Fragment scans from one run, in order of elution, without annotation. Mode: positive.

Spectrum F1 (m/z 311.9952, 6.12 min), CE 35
283.968 100
246.077 60
269.972 50
248.068 30
203.897 23
283.075 22
247.067 19
206.041 10
269.179 8
245.219 7
210.059 7
211.223 7
176.982 5
249.144 5
209.041 4
208.179 3
178.992 3
205.023 3
241.949 2

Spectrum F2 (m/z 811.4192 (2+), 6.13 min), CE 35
736.569 100
680.468 30
679.848 25
788.140 23
737.504 20
1164.559 20
1165.565 12
666.065 10
722.349 9
723.127 8
1065.430 7
801.676 7
1221.589 6
789.150 6
793.267 6
994.483 5
1222.573 5
1066.463 4
794.210 4
727.726 3
1166.524 3
308.192 3

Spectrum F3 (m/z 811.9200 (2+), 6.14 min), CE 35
736.811 100
680.264 50
737.506 41
788.383 21
1165.562 19
680.992 19
723.040 17
666.249 14
802.230 9
793.623 9
1164.577 9
1222.598 8
1066.559 8
789.088 8
728.144 7
1166.569 7
666.956 5
995.588 5
794.521 5
1065.485 4
1221.593 3
1223.739 3

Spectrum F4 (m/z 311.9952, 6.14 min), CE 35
283.961 100
246.069 57
269.970 49
248.069 32
283.019 22
204.027 22
247.070 21
206.091 9
245.230 8
269.104 7
211.195 7
210.164 6
176.956 6
249.186 4
205.029 4
209.105 4
242.091 3
282.002 3
179.146 2
182.046 2
227.062 2
268.003 2

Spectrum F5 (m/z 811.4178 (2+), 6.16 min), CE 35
736.644 100
680.178 48
737.551 17
1164.568 16
666.112 13
788.542 13
1165.540 13
722.685 12
681.143 12
793.463 8
1065.520 7
787.842 6
1221.477 5
1222.636 5
727.846 5
802.068 5
1066.594 4
1166.454 4
723.504 4
994.481 3
794.231 3
308.163 2

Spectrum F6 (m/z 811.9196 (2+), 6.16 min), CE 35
736.754 100
737.517 62
680.243 51
681.047 27
1165.603 20
788.369 20
797.001 18
666.586 12
789.057 12
802.211 11
1166.625 10
1164.625 10
793.762 10
794.568 10
1066.617 10
1222.693 9
575.105 8
665.931 7
722.927 7
728.130 7
649.078 6
590.033 6

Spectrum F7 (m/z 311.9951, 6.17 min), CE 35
283.953 100
246.007 48
269.925 35
248.050 28
204.000 18
265.808 8
206.020 8
270.940 8
247.053 7
211.065 5
295.099 5
293.220 5
210.127 5
177.110 4
249.043 3
297.056 3
241.784 3
293.993 3
268.060 3
182.226 2
267.113 2

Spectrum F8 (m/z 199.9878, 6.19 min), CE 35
158.953 100

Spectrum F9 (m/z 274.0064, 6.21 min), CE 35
232.911 100
246.829 52
256.040 42
231.013 23
245.722 23
258.884 22
217.186 20
232.024 20
202.004 16
227.983 14
201.138 11
209.941 11
212.165 9
262.126 9
230.053 9
149.041 8
192.120 8
272.200 8
161.126 8
266.128 8
250.997 7
175.155 6

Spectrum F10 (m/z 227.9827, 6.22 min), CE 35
186.994 100
204.812 3

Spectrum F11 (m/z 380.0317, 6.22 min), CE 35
311.971 100
311.242 14
310.068 2

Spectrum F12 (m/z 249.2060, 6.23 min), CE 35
172.979 100
114.997 41
230.941 25
202.998 23
117.113 13
175.004 13
192.965 12
220.961 9
204.987 9
232.954 5
208.081 4
209.049 4
206.244 4
159.094 3
190.853 3

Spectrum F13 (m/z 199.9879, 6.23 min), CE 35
158.937 100
176.891 2

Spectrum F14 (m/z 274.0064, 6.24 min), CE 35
255.838 100
232.963 76
229.936 40
246.180 34
246.934 26
230.908 20
200.096 17
253.971 16
214.242 14
204.124 13
210.050 12
231.988 12
248.027 11
256.904 11
217.155 10
213.035 9
228.227 8
258.878 8
217.937 8
188.128 7
144.069 6
270.062 5

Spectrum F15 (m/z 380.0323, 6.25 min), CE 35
311.957 100
311.188 15
310.007 2

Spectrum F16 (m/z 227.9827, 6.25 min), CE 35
187.021 100
199.959 3

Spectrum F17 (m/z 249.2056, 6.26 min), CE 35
172.990 100
115.028 28
117.076 10
230.912 7
175.107 7
101.105 7
203.047 6
193.071 3
204.998 3
220.940 2

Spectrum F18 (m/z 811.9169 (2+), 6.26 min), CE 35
736.774 100
737.553 58
680.274 58
666.504 22
681.074 21
1165.513 20
723.061 18
789.022 13
788.321 12
793.732 11
802.248 11
1166.573 9
1066.456 7
1164.458 7
794.497 6
1222.648 6
1223.662 5
724.000 4
1065.388 4
1221.764 4
308.284 3
1067.507 3

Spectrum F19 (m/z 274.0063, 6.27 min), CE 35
232.957 100
256.037 77
230.053 51
246.006 37
230.961 31
246.890 28
247.963 22
210.172 16
251.792 14
201.948 13
228.029 13
147.147 11
188.895 10
167.881 9
243.202 8
250.950 8
260.284 8
257.137 6
262.979 6
271.869 6
161.150 6
264.931 6

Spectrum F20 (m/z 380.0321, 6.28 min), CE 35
311.997 100
311.170 18
309.982 4

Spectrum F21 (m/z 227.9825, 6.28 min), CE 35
186.900 100
210.183 6

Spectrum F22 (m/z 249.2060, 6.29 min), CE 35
173.050 100
115.064 39
230.966 36
204.986 32
203.095 23
193.008 22
175.076 14
220.968 12
207.781 9
206.087 7
222.980 6
101.141 6
233.083 5
159.060 5
135.097 4
133.023 3
123.151 2
216.933 2
191.224 2
149.001 2

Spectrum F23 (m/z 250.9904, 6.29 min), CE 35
232.948 100
234.893 59
207.054 22
223.022 10
174.100 9
209.082 7
235.968 6
209.995 6
116.102 4
117.090 3
204.932 3
173.127 2
114.964 2
230.075 2
180.087 2
241.045 2

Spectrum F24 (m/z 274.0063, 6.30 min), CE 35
229.982 100
256.169 88
255.250 66
227.985 63
245.826 45
201.099 33
203.220 30
246.946 29
230.900 27
252.946 26
257.223 24
189.213 23
199.217 20
202.195 20
258.166 18
190.171 18
214.092 16
224.059 15
210.094 15
191.185 12
211.033 12
218.007 11

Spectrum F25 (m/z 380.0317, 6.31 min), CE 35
311.961 100

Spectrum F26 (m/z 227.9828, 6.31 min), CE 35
187.025 100
209.201 8
184.075 7
191.113 6
212.193 6
175.182 6
200.150 4
102.105 4
205.012 3
184.995 3
149.152 3
164.968 2
207.029 2

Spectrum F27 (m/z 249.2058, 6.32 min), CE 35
173.054 100
114.967 33
117.058 11
175.059 11
100.971 7
231.166 4
192.983 3
202.995 3
204.987 3

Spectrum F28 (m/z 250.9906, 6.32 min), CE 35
232.942 100
235.001 88
207.018 16
243.008 12
222.895 10
174.115 10
205.074 7
235.979 7
208.949 6
180.094 5
209.980 5
136.139 4
173.101 3
226.997 3
228.021 3
241.170 2
224.890 2
238.772 2
243.818 2

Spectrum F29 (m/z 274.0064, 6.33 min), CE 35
256.072 100
255.105 94
232.973 86
228.128 49
246.865 49
230.069 48
149.146 33
200.995 33
231.895 31
216.890 30
203.195 30
230.857 28
245.221 27
215.123 22
246.071 21
250.869 14
105.063 14
241.942 14
233.831 14
161.182 13
168.017 12
174.225 12

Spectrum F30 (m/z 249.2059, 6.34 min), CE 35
173.092 100
115.043 31
117.081 11
175.003 7
231.123 6
101.112 5
205.005 3
203.088 3
193.034 2
220.891 2

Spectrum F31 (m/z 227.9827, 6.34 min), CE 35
187.001 100
210.086 11
209.220 9
182.008 8
102.095 4
199.889 4
165.146 4
212.093 4
211.127 3
181.168 3
135.092 3
183.958 2
167.195 2
214.123 2

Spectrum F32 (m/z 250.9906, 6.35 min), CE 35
234.952 100
233.073 99
207.059 24
242.950 13
222.971 12
174.091 11
205.155 10
209.012 7
236.049 7
210.010 5
173.106 4
180.129 4
241.118 4
136.095 4
225.058 3
224.040 3
166.113 2
204.183 2

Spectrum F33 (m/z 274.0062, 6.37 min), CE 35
256.078 100
255.281 68
245.918 67
229.947 63
232.971 63
228.175 61
231.215 41
232.074 38
250.939 35
262.044 27
259.072 26
175.213 22
246.743 20
201.253 19
161.149 18
203.884 17
212.189 16
171.143 15
263.018 14
123.148 12
229.191 10
192.168 10

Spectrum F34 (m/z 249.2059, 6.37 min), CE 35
173.066 100
117.152 12
175.018 8
231.083 8
205.007 4
203.038 3
193.027 2
221.038 2

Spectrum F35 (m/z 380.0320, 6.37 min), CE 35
312.012 100
311.180 7

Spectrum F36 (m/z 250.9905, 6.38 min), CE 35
232.976 100
234.941 79
207.093 15
222.980 14
243.220 12
236.100 7
208.931 6
205.126 4
136.158 4
210.013 4
180.156 4
173.025 2

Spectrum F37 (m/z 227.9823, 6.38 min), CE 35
186.971 100
210.198 15
206.870 10
200.152 9
211.142 7
212.033 7
183.929 7
191.210 5
190.122 5
121.081 5
144.171 4
116.136 4
149.187 4
195.155 3
172.038 3
183.064 3
102.035 3
196.219 2
164.964 2
127.116 2

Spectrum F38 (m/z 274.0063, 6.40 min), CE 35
246.204 100
256.027 95
229.791 83
233.067 74
255.281 68
227.950 52
203.197 47
246.958 45
217.151 35
147.185 32
199.218 30
148.981 27
231.140 26
265.250 23
188.901 21
261.767 19
201.166 19
157.176 18
163.097 18
123.115 14
237.093 13
256.727 13

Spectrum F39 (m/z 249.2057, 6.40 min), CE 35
173.043 100
115.022 31
117.014 13
230.993 10
175.049 8
205.096 6
101.047 6
193.067 3
203.141 2

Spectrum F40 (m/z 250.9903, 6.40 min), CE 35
234.915 100
232.968 90
207.095 24
243.013 16
223.068 15
174.093 8
235.942 8
208.989 7
205.028 6
180.210 5
209.993 4
165.934 3
173.146 2
224.893 2
241.134 2

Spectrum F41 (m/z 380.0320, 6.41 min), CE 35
312.003 100
311.253 22
310.145 5

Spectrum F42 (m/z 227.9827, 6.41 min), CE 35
186.921 100
210.118 30
209.097 25
211.207 16
191.194 12
164.988 12
205.001 11
184.020 10
102.091 9
116.131 7
200.178 7
166.186 7
144.127 7
182.149 7
95.095 6
97.130 5
218.950 4
88.125 4
81.078 4
107.080 4
129.154 3
185.071 3

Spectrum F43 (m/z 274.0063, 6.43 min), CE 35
230.131 100
245.867 97
233.092 79
217.226 51
189.123 40
163.060 40
149.123 37
246.793 31
228.116 30
262.958 29
178.137 29
259.214 27
214.147 25
173.062 20
231.144 20
250.892 20
218.102 19
231.934 16
234.983 15
215.075 15
200.126 15
135.059 14

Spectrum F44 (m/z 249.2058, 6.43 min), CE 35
173.057 100
114.980 34
117.040 15
175.079 9
231.068 8
101.078 6
205.111 4
203.062 3
220.980 2

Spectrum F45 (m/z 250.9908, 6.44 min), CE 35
233.033 100
234.959 80
206.974 14
208.827 12
223.072 12
174.057 10
243.138 8
235.853 7
180.124 4
209.844 4
243.750 4
205.085 3
173.169 3
136.161 3
241.035 3
166.150 3
224.990 2

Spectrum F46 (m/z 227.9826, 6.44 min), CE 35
187.082 100
210.051 18
211.059 11
116.158 9
184.136 9
88.107 8
165.069 7
135.179 7
215.880 6
212.254 5
175.131 5
128.085 5
183.012 3
195.250 3
182.104 3
213.997 3
92.118 2
197.957 2
88.949 2

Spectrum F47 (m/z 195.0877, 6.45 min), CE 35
138.031 100
133.173 3
154.022 2
177.115 2

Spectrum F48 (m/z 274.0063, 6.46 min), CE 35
233.054 100
229.825 74
201.156 63
247.075 56
215.169 52
217.164 49
228.201 48
259.127 48
256.207 46
232.168 41
177.093 29
203.017 24
107.130 23
230.846 23
189.203 20
163.156 19
180.028 16
215.983 16
123.141 14
157.134 14
190.993 13
199.064 13

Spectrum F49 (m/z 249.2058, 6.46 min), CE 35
173.036 100
115.061 31
117.081 12
231.037 8
175.003 6
203.069 3
205.228 3
193.087 2
220.847 2

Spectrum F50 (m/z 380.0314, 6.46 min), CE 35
311.924 100

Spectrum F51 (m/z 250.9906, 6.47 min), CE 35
232.987 100
234.955 85
222.959 14
174.143 14
207.082 12
210.021 8
243.128 8
208.943 7
173.084 6
205.036 5
236.076 3
180.120 3

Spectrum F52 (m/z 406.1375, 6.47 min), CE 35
364.872 100
316.900 29
315.830 17
382.408 15
387.899 15
380.785 14
390.893 14
383.268 14
379.099 9
378.099 8
362.867 8
393.982 7
391.792 6
360.097 6
379.937 5
373.932 5
253.885 4
334.281 4
362.007 4
389.882 3
344.097 3
359.159 3

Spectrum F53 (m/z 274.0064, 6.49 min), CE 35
232.957 100
256.217 90
231.915 89
229.953 47
227.981 45
259.000 45
217.126 43
230.934 35
229.165 33
247.848 32
200.898 27
163.165 22
189.239 21
213.141 20
210.050 16
244.289 16
242.096 14
254.157 10
154.996 9
201.970 8
124.058 8
105.005 7

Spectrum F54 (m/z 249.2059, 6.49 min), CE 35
117.078 100
231.013 72
175.155 45
101.101 45
205.015 39
203.076 19
133.043 16
220.904 12
223.077 10
232.996 9
193.120 9
159.103 7
191.085 7
206.007 5
207.955 4
224.095 4
203.930 3
206.887 3
221.993 3
247.115 2
217.133 2
233.902 2

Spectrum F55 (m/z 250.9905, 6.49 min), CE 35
232.986 100
234.945 72
207.064 14
243.249 12
174.167 12
173.036 6
235.985 5
223.109 5
209.957 4
205.081 4
209.047 4
136.101 4
114.990 3
116.112 3
180.159 2
241.066 2
224.975 2
176.008 2

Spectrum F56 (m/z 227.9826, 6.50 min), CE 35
187.024 100
185.231 28
166.153 25
102.123 23
211.246 21
184.153 21
181.978 20
109.018 14
84.955 13
128.168 11
155.890 11
204.773 11
157.103 11
196.042 11
172.185 10
197.953 8
143.112 7
186.083 6
110.137 6
214.016 5
212.046 5
97.062 5

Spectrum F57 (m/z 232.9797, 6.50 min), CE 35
191.852 100
209.787 13
217.968 13
177.023 3
194.987 2

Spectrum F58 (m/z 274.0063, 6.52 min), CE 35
255.186 100
256.021 60
232.944 56
246.213 39
231.035 37
217.132 36
203.213 34
201.246 34
230.134 27
189.089 17
228.103 16
173.183 14
227.141 14
231.861 13
163.147 12
202.087 11
246.845 10
252.986 9
264.892 9
199.136 8
254.171 8
200.048 8

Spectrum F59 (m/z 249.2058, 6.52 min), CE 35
173.028 100
117.108 16
175.060 8
230.909 7
101.079 6
205.118 5
221.037 2
233.028 2

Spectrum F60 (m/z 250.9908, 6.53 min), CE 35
234.934 100
232.999 91
243.135 14
207.058 14
222.941 11
173.940 8
209.151 7
205.081 5
180.025 5
236.036 5
136.106 4
210.097 3
240.964 3
223.996 2
116.063 2

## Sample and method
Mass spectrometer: LTQ-FT (Thermo Fisher Scientific)
This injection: blank or medium control
Title: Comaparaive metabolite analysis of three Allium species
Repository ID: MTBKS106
